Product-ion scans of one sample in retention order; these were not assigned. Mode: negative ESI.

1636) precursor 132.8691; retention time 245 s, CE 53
[68.996, 999], [109.007, 62], [112.987, 121], [132.869, 584]

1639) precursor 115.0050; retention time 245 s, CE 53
[50.410, 464], [57.551, 464], [60.804, 485], [68.996, 496], [71.988, 489], [73.405, 539], [91.992, 999], [99.156, 624]

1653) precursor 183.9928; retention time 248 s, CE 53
[68.996, 999], [69.999, 553], [112.987, 89], [113.990, 170]

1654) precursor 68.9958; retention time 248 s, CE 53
[53.051, 999], [59.386, 883]

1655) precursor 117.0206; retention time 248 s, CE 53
[73.030, 999], [91.993, 170], [99.927, 116], [117.021, 258]

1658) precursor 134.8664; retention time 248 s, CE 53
[57.001, 92], [60.043, 103], [60.951, 108], [89.025, 416], [99.927, 118], [115.057, 124], [134.867, 999]

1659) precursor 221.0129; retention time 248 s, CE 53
[57.061, 426], [61.026, 403], [64.993, 422], [71.065, 453], [75.946, 367], [76.970, 452], [91.989, 999], [94.981, 880], [130.982, 443], [137.097, 488]

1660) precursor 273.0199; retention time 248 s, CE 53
[50.217, 156], [57.748, 177], [68.996, 999], [72.423, 195], [81.580, 191], [89.826, 191], [105.512, 238], [107.389, 195], [160.922, 236], [177.393, 189]

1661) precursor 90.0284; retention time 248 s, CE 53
[67.527, 246], [74.867, 236], [90.029, 999]

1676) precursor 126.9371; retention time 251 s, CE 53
[50.256, 127], [51.840, 105], [77.183, 123], [77.222, 162], [82.947, 999], [88.176, 126], [91.990, 579], [110.490, 122]

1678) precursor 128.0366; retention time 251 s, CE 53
[70.926, 371], [91.991, 495], [112.974, 463], [128.037, 999]

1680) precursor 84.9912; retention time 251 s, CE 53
[51.803, 117], [53.339, 127], [56.210, 138], [65.565, 137], [67.126, 144], [81.877, 144], [84.991, 999]

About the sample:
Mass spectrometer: Thermo Q Exactive Orbitrap
Study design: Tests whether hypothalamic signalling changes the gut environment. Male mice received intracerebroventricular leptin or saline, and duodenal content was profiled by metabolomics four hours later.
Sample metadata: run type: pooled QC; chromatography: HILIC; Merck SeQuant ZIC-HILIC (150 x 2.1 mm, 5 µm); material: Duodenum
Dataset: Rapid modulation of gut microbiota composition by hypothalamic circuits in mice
